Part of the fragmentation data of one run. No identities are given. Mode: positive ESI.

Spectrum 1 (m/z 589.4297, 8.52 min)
{(587.5487, 11);(589.4286, 100)}

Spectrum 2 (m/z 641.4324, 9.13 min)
{(640.4128, 5);(641.4344, 100)}

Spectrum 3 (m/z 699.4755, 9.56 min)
{(389.2537, 3);(699.4745, 100)}

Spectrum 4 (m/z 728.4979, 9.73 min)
{(184.0717, 21);(313.2723, 3);(728.4979, 100)}

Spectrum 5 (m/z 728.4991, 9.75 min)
{(184.0746, 24);(185.0762, 3);(313.2721, 3);(728.4961, 100)}

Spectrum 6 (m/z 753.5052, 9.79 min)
{(184.0730, 100);(185.0756, 4);(337.2734, 23);(338.2764, 4)}

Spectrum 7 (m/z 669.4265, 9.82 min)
{(311.2924, 4);(646.4246, 8);(667.4000, 17);(669.4294, 100)}

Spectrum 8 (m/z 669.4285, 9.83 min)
{(87.0446, 3);(646.4202, 6);(646.9297, 4);(647.4211, 3);(667.3961, 15);(669.4280, 100)}

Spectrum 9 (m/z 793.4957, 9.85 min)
{(184.0727, 46);(185.0732, 5);(195.0033, 5);(337.2730, 23);(338.2696, 5);(439.2220, 26);(440.2210, 5);(457.2332, 100);(458.2394, 18);(459.2406, 7);(473.1611, 18);(474.1640, 7);(475.1563, 5);(531.2706, 5);(782.5656, 6);(793.4979, 78)}

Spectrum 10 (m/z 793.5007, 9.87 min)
{(176.9943, 5);(184.0739, 50);(185.0765, 5);(195.0017, 8);(337.2738, 24);(338.2774, 6);(439.2227, 20);(440.2276, 4);(457.2334, 93);(458.2380, 23);(459.2478, 5);(473.1580, 17);(474.1566, 9);(531.2708, 7);(599.5123, 4);(605.5394, 5);(782.5685, 6);(793.4977, 100)}

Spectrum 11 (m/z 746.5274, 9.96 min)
{(184.0737, 33);(265.2545, 4);(306.2788, 6);(307.2826, 12);(308.2891, 7);(309.2927, 4);(313.2726, 7);(389.2546, 4);(601.5167, 23);(602.5229, 100);(603.5259, 27);(604.5272, 6)}

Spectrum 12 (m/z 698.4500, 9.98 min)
{(311.2953, 3);(599.5011, 3);(675.4481, 9);(675.9509, 3);(695.5516, 2);(698.4491, 100)}

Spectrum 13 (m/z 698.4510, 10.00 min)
{(417.2381, 2);(599.4937, 3);(675.4531, 4);(675.9402, 5);(698.4507, 100)}

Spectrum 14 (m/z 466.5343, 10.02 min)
{(464.5207, 15);(466.5353, 100)}

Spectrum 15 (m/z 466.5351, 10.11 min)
{(464.5218, 14);(466.5341, 100)}

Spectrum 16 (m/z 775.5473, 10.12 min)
{(115.0775, 8);(117.0903, 8);(175.1289, 9);(184.0732, 83);(185.0774, 9);(215.1463, 7);(337.2725, 100);(338.2775, 83);(339.2776, 12);(389.2510, 12);(447.2931, 23);(505.3350, 18);(563.3744, 14);(564.3911, 9);(621.4124, 8);(679.4648, 12);(736.5035, 6);(737.5133, 12)}

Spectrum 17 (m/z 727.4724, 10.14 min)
{(184.0746, 8);(306.2809, 2);(313.2747, 3);(335.2623, 4);(417.2537, 2);(575.5064, 3);(576.5063, 4);(590.5179, 2);(704.4640, 5);(704.9703, 6);(705.4863, 3);(725.4191, 2);(727.4709, 100)}

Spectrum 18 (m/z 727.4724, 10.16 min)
{(87.0464, 2);(184.0726, 5);(306.2761, 2);(308.2844, 2);(313.2724, 3);(533.3270, 2);(575.5057, 4);(590.5287, 2);(649.4115, 2);(704.4606, 5);(704.9723, 4);(705.4787, 2);(709.4805, 2);(725.8306, 2);(727.4714, 100)}

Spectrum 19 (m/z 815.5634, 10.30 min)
{(184.0739, 19);(244.1756, 2);(337.2672, 5);(461.2036, 7);(531.4069, 5);(533.4200, 4);(601.5172, 2);(813.4789, 2);(813.6863, 3);(815.5583, 100)}

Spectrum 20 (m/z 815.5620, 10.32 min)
{(175.1333, 2);(184.0751, 11);(186.1253, 1);(389.2562, 1);(461.2031, 1);(462.2214, 1);(505.3288, 1);(531.4059, 3);(533.4213, 2);(737.4988, 1);(813.5247, 1);(813.6650, 1);(815.5612, 100)}

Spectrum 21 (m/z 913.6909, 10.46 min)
{(259.2056, 2);(261.2218, 4);(319.2232, 11);(337.2814, 2);(595.4759, 5);(596.4728, 3);(597.4974, 2);(601.5237, 3);(613.4839, 4);(618.4543, 2);(632.5034, 3);(635.4632, 7);(636.4690, 6);(873.6921, 2);(895.7548, 2);(910.7142, 2);(911.6479, 5);(913.6910, 100)}

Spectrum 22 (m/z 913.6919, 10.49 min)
{(261.2221, 2);(319.2242, 7);(320.2311, 2);(339.2881, 2);(595.4739, 6);(596.4734, 2);(597.4773, 2);(599.5051, 3);(600.5131, 2);(615.4969, 2);(617.4501, 2);(635.4660, 9);(636.4641, 5);(873.6826, 2);(893.7191, 1);(910.5828, 1);(911.6813, 5);(913.6899, 100)}

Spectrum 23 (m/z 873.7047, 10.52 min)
{(109.0982, 6);(119.0884, 4);(121.1032, 6);(135.1166, 6);(161.1310, 8);(243.2124, 5);(259.2066, 5);(261.2224, 22);(313.2696, 13);(335.2521, 17);(521.4327, 5);(539.4493, 6);(594.4647, 5);(595.4747, 23);(596.4684, 9);(597.4755, 8);(599.4853, 5);(873.6956, 100)}

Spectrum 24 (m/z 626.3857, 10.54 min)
{(313.2704, 4);(541.0098, 12);(559.0107, 4);(623.0317, 100);(623.3822, 11);(624.0339, 20);(624.3727, 5)}

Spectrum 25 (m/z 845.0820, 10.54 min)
{(117.0914, 1);(175.1321, 1);(244.1630, 1);(389.2575, 1);(447.2856, 2);(505.3367, 2);(563.3807, 2);(564.3658, 1);(621.4127, 2);(679.4478, 1);(843.5092, 5);(843.5652, 12);(845.0820, 100)}

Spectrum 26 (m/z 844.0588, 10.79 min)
{(87.0442, 2);(157.1254, 1);(200.1188, 1);(203.1270, 1);(417.2482, 2);(473.2685, 1);(475.2904, 3);(533.3295, 3);(534.3344, 1);(591.3757, 2);(649.4089, 2);(707.4582, 2);(765.5001, 1);(820.5485, 2);(821.0570, 2);(823.5334, 1);(841.5664, 1);(844.0567, 100)}

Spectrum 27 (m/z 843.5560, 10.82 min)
{(157.1245, 2);(200.1209, 1);(319.2114, 1);(359.2044, 1);(399.2307, 1);(417.2456, 2);(475.2798, 1);(533.3356, 2);(591.3699, 2);(649.4095, 2);(707.4528, 3);(765.4958, 1);(820.5439, 2);(821.0631, 2);(823.5373, 1);(841.0720, 2);(841.5779, 1);(843.5544, 100)}

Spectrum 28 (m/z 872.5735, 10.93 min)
{(87.0446, 2);(157.1226, 2);(177.1220, 2);(261.2204, 1);(287.1854, 2);(417.2469, 3);(447.2789, 2);(475.2910, 3);(533.3257, 2);(649.4111, 3);(650.4291, 1);(707.4581, 2);(765.5094, 1);(823.5499, 1);(849.5855, 2);(870.0864, 2);(870.5928, 2);(872.5747, 100)}

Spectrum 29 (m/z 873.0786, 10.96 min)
{(87.0444, 2);(200.1221, 1);(359.1978, 2);(417.2483, 2);(418.2465, 1);(475.2885, 2);(533.3288, 2);(591.3694, 3);(592.3788, 1);(595.4657, 1);(707.4487, 3);(708.4651, 2);(765.5062, 1);(823.5339, 2);(870.0997, 1);(870.5917, 2);(871.1060, 1);(873.0773, 100)}

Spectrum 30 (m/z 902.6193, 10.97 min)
{(157.0997, 2);(186.1218, 1);(233.1742, 2);(447.2964, 2);(563.3796, 2);(621.4158, 2);(679.4579, 3);(795.5436, 2);(872.5840, 1);(902.6218, 100)}

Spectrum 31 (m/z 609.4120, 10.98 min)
{(310.3102, 3);(389.2509, 3);(563.5447, 4);(606.6866, 3);(607.5303, 5);(609.4119, 100)}

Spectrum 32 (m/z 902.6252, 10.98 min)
{(117.0934, 2);(186.1202, 2);(233.1752, 1);(331.2285, 2);(447.2860, 2);(564.3770, 2);(679.4601, 2);(737.5032, 2);(738.5042, 1);(853.5806, 2);(872.5778, 2);(900.1392, 2);(900.4125, 1);(902.6223, 100)}

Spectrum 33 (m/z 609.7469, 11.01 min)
{(310.3099, 3);(505.3353, 3);(563.5536, 3);(607.5334, 8);(609.7455, 100)}

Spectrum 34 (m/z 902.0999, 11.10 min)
{(87.0461, 2);(157.1233, 2);(200.1225, 1);(417.2471, 2);(475.2919, 2);(476.2940, 1);(533.3306, 2);(649.4047, 2);(650.4209, 2);(707.4553, 2);(765.4869, 2);(766.5035, 2);(823.5341, 2);(878.5957, 2);(899.6232, 2);(902.0996, 100)}

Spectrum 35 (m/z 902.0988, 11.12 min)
{(87.0434, 1);(175.1319, 1);(184.0726, 1);(200.1184, 1);(261.1703, 1);(417.2445, 2);(475.2869, 2);(533.3260, 2);(591.3732, 2);(649.4127, 3);(707.4578, 2);(765.4989, 2);(823.5473, 2);(878.6052, 1);(899.1061, 1);(899.6144, 2);(900.1181, 2);(902.0987, 100)}

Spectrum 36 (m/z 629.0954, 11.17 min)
{(447.2968, 3);(506.3302, 3);(621.4214, 3);(626.3027, 3);(629.0950, 100)}

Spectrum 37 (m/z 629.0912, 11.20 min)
{(313.1978, 2);(448.3008, 2);(505.3301, 2);(563.3706, 2);(629.0935, 100)}

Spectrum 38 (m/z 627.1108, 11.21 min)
{(389.2527, 21);(564.3758, 18);(623.3707, 15);(624.0311, 100);(624.3808, 61);(625.0208, 21);(625.3156, 22);(625.3718, 19)}

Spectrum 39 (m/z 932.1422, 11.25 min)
{(389.2510, 3);(930.6153, 66);(932.1433, 100)}

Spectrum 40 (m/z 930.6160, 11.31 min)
{(87.0445, 1);(184.0730, 2);(200.1215, 2);(203.1219, 2);(417.2424, 2);(475.2905, 2);(533.3344, 1);(591.3708, 2);(649.4073, 2);(707.4603, 2);(765.4853, 1);(765.5341, 1);(766.5101, 1);(823.5365, 1);(843.6043, 1);(928.1363, 2);(928.6525, 2);(930.6157, 100)}

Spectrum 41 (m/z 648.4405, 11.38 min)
{(647.4386, 18);(647.7633, 19);(648.1042, 97);(648.2330, 3);(648.4418, 100);(648.6443, 3);(648.7745, 61)}

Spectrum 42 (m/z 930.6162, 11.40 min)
{(184.0737, 11);(335.2206, 5);(649.4148, 4);(653.4740, 3);(759.5777, 4);(930.6181, 100)}

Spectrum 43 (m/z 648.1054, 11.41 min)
{(175.1313, 2);(389.2480, 4);(409.2745, 2);(621.4207, 2);(648.1061, 100)}

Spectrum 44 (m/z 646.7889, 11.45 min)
{(115.9654, 57);(380.2475, 76);(389.2498, 64);(409.2708, 86);(467.3086, 74);(467.6847, 56);(563.3743, 77);(621.4018, 55);(632.0815, 71);(632.4201, 100);(632.7623, 65)}

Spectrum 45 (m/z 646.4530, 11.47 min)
{(380.2447, 65);(438.2861, 59);(447.2938, 89);(481.3095, 55);(563.3945, 62);(621.4164, 77);(632.0844, 65);(632.4184, 100)}

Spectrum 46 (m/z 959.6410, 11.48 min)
{(157.1268, 2);(403.9226, 2);(417.2442, 2);(475.2881, 2);(533.3279, 2);(708.4537, 2);(765.5061, 2);(795.5389, 2);(853.5966, 2);(881.5822, 2);(957.7701, 2);(959.6360, 100)}

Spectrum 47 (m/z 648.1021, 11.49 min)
{(157.1049, 1);(409.2705, 1);(438.2825, 1);(447.2940, 2);(467.3128, 1);(481.3014, 1);(496.8217, 1);(505.3310, 1);(563.3729, 2);(621.4149, 2);(632.0877, 2);(648.1056, 100)}

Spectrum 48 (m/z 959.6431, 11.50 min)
{(591.3787, 2);(649.4162, 3);(680.4778, 1);(707.4468, 3);(737.5031, 2);(765.5014, 2);(795.5327, 2);(881.5688, 2);(957.1557, 3);(957.6608, 3);(959.6367, 100)}

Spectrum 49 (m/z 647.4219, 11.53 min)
{(417.2422, 4);(632.0848, 5);(632.4316, 3);(647.4233, 100)}

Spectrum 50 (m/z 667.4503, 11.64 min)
{(95.0874, 4);(262.2495, 4);(298.2698, 6);(648.6312, 5);(649.6280, 6);(651.7695, 4);(667.4506, 100)}

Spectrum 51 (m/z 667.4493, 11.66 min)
{(280.2625, 3);(447.2909, 3);(648.6243, 2);(649.6248, 2);(651.4439, 2);(651.7827, 2);(652.1110, 2);(667.4504, 100)}

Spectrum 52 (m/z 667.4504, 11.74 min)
{(389.2524, 1);(409.2588, 1);(417.2490, 1);(447.2954, 1);(467.3086, 2);(475.2909, 1);(481.3038, 1);(525.3472, 1);(649.4152, 1);(651.4388, 3);(651.5125, 1);(651.7663, 2);(652.1009, 2);(667.4512, 100)}

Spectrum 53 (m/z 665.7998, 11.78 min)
{(115.9652, 47);(394.2468, 46);(438.2867, 89);(496.3268, 58);(636.4364, 59);(651.4401, 65);(651.7678, 100);(652.1092, 47);(652.4589, 73)}

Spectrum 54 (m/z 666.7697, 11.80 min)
{(175.1346, 6);(371.2433, 6);(380.2569, 5);(409.2619, 6);(651.4294, 8);(666.7701, 100)}

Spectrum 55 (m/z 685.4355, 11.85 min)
{(683.4285, 1);(685.4359, 100)}

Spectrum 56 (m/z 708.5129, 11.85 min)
{(439.2077, 13);(440.2090, 4);(495.2675, 59);(496.2708, 23);(551.3280, 96);(552.3296, 37);(553.3331, 11);(607.3925, 95);(608.3951, 45);(609.4017, 12);(663.4529, 100);(664.4565, 47);(665.4523, 14);(666.4595, 4);(705.4611, 6);(705.8035, 8);(706.1411, 5);(708.5191, 4)}

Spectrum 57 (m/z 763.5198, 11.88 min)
{(101.0710, 100);(102.0709, 5);(184.0739, 50);(185.0763, 8);(186.0766, 6);(457.2289, 13);(760.4924, 4);(761.4954, 5)}

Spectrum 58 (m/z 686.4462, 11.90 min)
{(670.7902, 4);(671.1135, 4);(671.4514, 2);(683.4228, 3);(683.5242, 2);(686.4485, 100)}

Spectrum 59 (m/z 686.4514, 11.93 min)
{(452.2899, 2);(452.7780, 3);(475.2950, 2);(481.3079, 2);(591.3615, 2);(655.7822, 2);(670.7759, 3);(671.1201, 5);(671.4390, 2);(683.4346, 3);(684.4415, 2);(686.4495, 100)}

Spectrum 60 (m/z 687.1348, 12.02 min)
{(380.2475, 1);(409.2643, 2);(447.2848, 1);(505.3327, 2);(559.5295, 3);(670.7830, 3);(671.4594, 1);(671.7836, 1);(685.4343, 10);(687.1338, 100)}

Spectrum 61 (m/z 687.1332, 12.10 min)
{(117.0912, 1);(247.8327, 1);(438.2874, 1);(621.4105, 1);(685.4384, 7);(687.1337, 100)}

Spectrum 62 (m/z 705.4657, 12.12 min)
{(686.7849, 12);(687.1339, 8);(687.4537, 11);(690.1282, 7);(690.8007, 11);(705.4658, 100)}

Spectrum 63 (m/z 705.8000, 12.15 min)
{(591.3733, 4);(686.8026, 7);(687.1353, 7);(687.4786, 6);(687.7907, 4);(690.1303, 7);(690.4607, 5);(691.1244, 4);(705.7973, 100)}

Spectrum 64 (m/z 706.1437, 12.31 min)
{(187.0357, 3);(706.1457, 100)}

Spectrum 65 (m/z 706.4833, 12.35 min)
{(705.4654, 10);(705.7974, 14);(706.1462, 100);(706.3647, 2);(706.4835, 99);(706.6287, 2);(706.8173, 56);(706.9042, 2)}

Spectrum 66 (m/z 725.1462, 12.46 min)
{(685.4268, 8);(706.1545, 11);(706.4841, 7);(709.8036, 5);(710.1379, 5);(725.1456, 100)}

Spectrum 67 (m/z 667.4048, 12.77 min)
{(311.2916, 6);(646.4292, 9);(667.4044, 100)}

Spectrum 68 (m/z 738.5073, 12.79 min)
{(120.9652, 6);(313.2768, 11);(314.2801, 5);(415.2126, 5);(426.1823, 5);(426.2363, 21);(427.2398, 10);(433.2339, 100);(434.2353, 21);(457.2325, 6);(735.4519, 22);(736.4551, 18);(738.5077, 20)}

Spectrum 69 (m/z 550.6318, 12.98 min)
{(547.3610, 8);(550.6297, 100)}

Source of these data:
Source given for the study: food metagenome
Mass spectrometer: maXis
Sample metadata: extract: ethanol-water; method: C18 reverse phase, positive ESI, maXis Impact HD; material: beverage
Study: GFOP - Food - Plate1-26;28
